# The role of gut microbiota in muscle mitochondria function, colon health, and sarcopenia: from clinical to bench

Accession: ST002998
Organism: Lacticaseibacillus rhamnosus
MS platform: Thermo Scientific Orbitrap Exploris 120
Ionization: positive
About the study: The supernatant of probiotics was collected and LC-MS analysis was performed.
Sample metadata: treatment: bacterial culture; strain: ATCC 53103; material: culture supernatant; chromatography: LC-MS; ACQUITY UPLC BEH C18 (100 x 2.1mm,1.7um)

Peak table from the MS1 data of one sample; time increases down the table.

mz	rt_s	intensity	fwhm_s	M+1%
366.2	270	7.7e5	6	-
423.2	270	7.4e5	7	-
695.3	270	6.9e5	3	42
879.9	270	6.3e5	2	58
564.3	270	6.1e5	4	-
880.4	270	5.4e5	3	-
363.7	270	4.9e5	6	-
764.4	271	6.1e6	3	39
764.9	271	5.1e6	3	-
390.7	271	4.6e6	4	-
521.8	271	3.9e6	3	28
588.3	271	3.1e6	3	30
798.9	271	2.6e6	3	31
799.4	271	2.3e6	3	16
618.3	271	2.0e6	3	29
522.3	271	1.9e6	3	-
674.8	271	1.2e6	3	-
648.3	271	1.0e6	3	-
438.2	271	9.4e5	4	-
675.3	271	8.7e5	4	-
396.2	271	8.2e5	5	-
347.2	271	8.2e5	5	-
932.9	271	7.9e5	11	45
624.3	271	7.9e5	5	-
855.4	271	7.9e5	4	64
1122.5	271	7.7e5	3	59
1069.5	271	7.7e5	4	30
273.1	271	7.4e5	6	-
690.3	271	7.0e5	3	-
718.8	271	6.4e5	4	-
1043.0	271	5.7e5	3	59
779.4	271	4.9e5	3	-
374.7	271	4.8e5	3	-
690.8	271	4.7e5	3	-
550.3	271	4.6e6	3	39
574.3	271	2.6e6	3	29
444.2	271	2.0e6	3	-
524.3	271	1.2e6	3	-
803.4	271	7.7e5	5	50
678.3	271	7.6e5	3	-
524.8	271	7.2e5	3	-
559.3	271	6.2e5	5	-
233.1	271	5.5e5	8	-
686.3	271	4.8e5	3	-
391.7	272	6.0e6	3	-
658.8	272	3.0e6	4	24
728.3	272	2.5e6	4	39
542.3	272	2.5e6	3	26
244.2	272	2.4e6	5	10
728.8	272	2.2e6	3	18
279.1	272	1.7e6	5	-
781.4	272	1.5e6	4	42
626.8	272	1.1e6	4	-
743.4	272	9.5e5	3	62
406.2	272	8.9e5	4	-
441.7	272	8.9e5	3	-
301.2	272	8.7e5	7	-
627.3	272	8.4e5	3	-
941.5	272	7.4e5	5	-
816.9	272	7.2e5	2	55
743.9	272	7.0e5	5	-
941.0	272	6.2e5	5	69
830.9	272	5.9e5	3	-
665.8	272	5.1e5	3	-
507.0	273	4.5e6	3	-
668.8	273	1.7e6	3	-
659.3	273	1.6e6	4	15
760.4	273	1.5e6	4	21
447.0	273	2.5e6	4	-
759.9	273	2.1e6	3	40
638.3	273	1.2e6	5	-
465.0	273	1.0e6	4	-
140.0	273	9.6e5	4	-
591.3	273	9.2e5	3	-
544.9	273	8.8e5	3	-
431.0	273	8.3e5	3	-
718.3	273	8.2e5	3	-
488.0	273	7.3e5	3	-
181.0	273	5.1e5	5	-
476.2	274	2.2e6	3	23
438.7	274	9.6e5	6	-
500.2	274	9.5e5	4	-
638.8	274	8.0e5	4	-
290.1	274	6.6e5	5	-
845.4	274	6.5e5	3	51
285.7	274	6.3e5	3	-
424.1	274	5.8e5	2	-
602.8	274	5.3e5	7	-
634.3	275	5.3e6	4	25
498.7	275	3.9e6	3	44
634.8	275	3.9e6	3	-
613.8	275	2.2e6	3	28
499.2	275	1.8e6	3	-
630.8	275	1.7e6	3	-
614.3	275	1.5e6	4	40
570.3	275	1.3e6	3	-
526.3	275	1.3e6	5	29
631.3	275	1.1e6	3	-
831.4	275	9.8e5	3	56
578.3	275	7.5e5	3	-
